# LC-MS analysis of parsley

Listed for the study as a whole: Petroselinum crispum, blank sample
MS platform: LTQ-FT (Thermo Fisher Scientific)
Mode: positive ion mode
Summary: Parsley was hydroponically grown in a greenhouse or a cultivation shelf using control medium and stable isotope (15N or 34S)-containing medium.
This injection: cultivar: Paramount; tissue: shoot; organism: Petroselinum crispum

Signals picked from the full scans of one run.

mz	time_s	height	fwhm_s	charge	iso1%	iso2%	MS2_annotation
237.0868	3262	7.7e3	149	-	-	-
801.2227	3280	1.1e5	113	1	35	-
1083.4282	3318	1.9e5	54	1	51	-
619.2771	3318	1.1e5	56	-	-	-
491.1741	3318	1.0e5	227	-	-	-
951.3499	3336	1.2e5	128	1	49	-
559.1445	3354	3.2e6	52	-	-	-
577.1746	3354	6.4e5	52	-	-	-
184.0897	3354	1.3e4	304	-	-	-
490.1704	3370	3.5e5	102	-	-	-
391.2838	3388	5.0e4	3682	-	-	-
453.1391	3404	7.8e6	51	1	24	-	C21H25O11+
617.1865	3404	6.4e6	51	1	33	8
634.2126	3404	4.8e6	51	1	34	-
471.1498	3404	3.2e6	68	-	-	-
721.1978	3404	5.9e5	67	-	-	-
1175.3234	3404	3.9e5	84	-	-	-
395.0970	3422	9.1e6	52	1	22	4	C18H19O10+
559.1445	3422	6.7e6	52	1	30	7
576.1708	3422	4.4e6	52	1	29	7
1117.2803	3422	4.0e6	52	1	60	-
413.1077	3422	2.9e6	52	1	19	-
953.2347	3422	1.4e6	88	-	-	-
436.1235	3422	4.8e5	86	-	-	-
309.0966	3422	3.3e5	212	1	19	-
1048.3060	3422	1.5e5	102	-	-	-
581.1277	3422	6.7e4	102	-	-	-
324.2067	3422	3.7e4	3412	-	-	-
1134.3077	3438	2.0e6	86	1	60	23
597.1002	3438	1.3e5	120	-	-	-
835.2589	3492	1.3e5	71	-	-	-
490.1703	3510	2.2e5	53	-	-	-
819.2699	3510	8.2e4	71	-	-	-
962.3106	3510	2.8e4	127	-	-	-
653.1619	3510	1.5e4	316	-	-	-
420.2226	3527	7.9e4	73	-	-	-
831.2336	3527	4.0e4	71	-	-	-
442.0088	3527	1.0e4	242	-	-	-
859.2613	3545	4.3e4	145	-	-	-
471.1500	3565	5.4e4	92	-	-	-
520.1169	3565	1.4e4	524	-	-	-
789.3026	3565	9.7e3	163	-	-	-
1176.3145	3583	2.0e4	182	-	-	-
847.2221	3583	1.3e4	74	-	-	-
467.2212	3583	5.4e3	145	-	-	-
309.1330	3601	9.9e4	73	-	-	-	C16H21O6+
1192.3514	3601	2.5e4	147	-	-	-
355.2283	3601	7.5e3	207	-	-	-
790.2016	3601	7.4e3	109	-	-	-
983.3185	3619	9.5e4	73	-	-	-
807.1964	3619	3.0e4	91	-	-	-
789.1793	3619	2.0e4	147	-	-	-
703.1862	3637	5.1e4	109	1	35	-
925.2739	3637	1.4e4	200	-	-	-
988.7805	3637	9.9e3	169	-	-	-
954.2395	3656	2.5e4	109	-	-	-
287.2215	3656	1.0e4	885	-	-	-
867.2324	3674	4.4e4	220	-	-	-
392.2276	3674	7.5e3	544	-	-	-
224.0116	3674	4.4e3	324	-	-	-
198.1851	3692	1.6e4	940	-	-	-
682.1733	3712	7.4e3	78	-	-	-
306.1899	3730	6.8e3	158	-	-	-
1111.8682	3752	3.4e4	175	2	122	-
1112.1191	3772	4.3e4	193	-	-	-
1148.3771	3772	2.2e4	140	-	-	-
1148.6395	3772	2.0e4	138	-	-	-
1326.3862	3790	1.9e4	115	-	-	-
889.8983	3790	1.2e4	84	-	-	-
988.5426	3790	1.0e4	268	-	-	-
271.0596	3814	1.0e5	78	1	17	-	C15H11O5+
995.5361	3814	3.5e4	115	-	-	-
995.2862	3814	2.7e4	115	2	121	-
1112.6284	3814	2.4e4	213	-	-	-
448.2543	3814	6.4e3	97	-	-	-
1327.0583	3832	3.1e4	115	-	-	-
763.2247	3832	3.1e4	74	-	-	-
996.0378	3832	1.8e4	97	-	-	-
607.1641	3832	8.5e3	379	-	-	-
381.0783	3832	8.4e3	177	-	-	-
1004.4995	3850	1.2e5	55	-	-	-
918.7189	3850	6.4e3	115	-	-	-
705.1796	3869	6.7e4	55	-	-	-
722.2067	3869	3.1e4	93	-	-	-
318.1913	3869	9.5e3	226	-	-	-
362.2154	3869	9.1e3	184	-	-	-
549.1286	3869	7.8e3	244	-	-	-
541.1327	3887	1.9e4	148	-	-	-
301.0705	3887	1.5e4	93	-	-	-
207.1588	3887	8.9e3	581	-	-	-
279.1577	3887	5.0e3	173	-	-	-
382.2234	3905	1.6e4	112	-	-	-
193.0704	3925	3.9e3	112	-	-	-
442.0027	3943	8.7e3	112	-	-	-
336.2025	3943	5.3e3	371	-	-	-
224.1854	3980	1.1e4	653	-	-	-
1016.4983	3998	1.1e5	73	-	-	-
322.1852	3998	1.2e4	109	-	-	-
364.2331	3998	1.0e4	165	-	-	-
1148.6325	3998	8.4e3	145	-	-	-
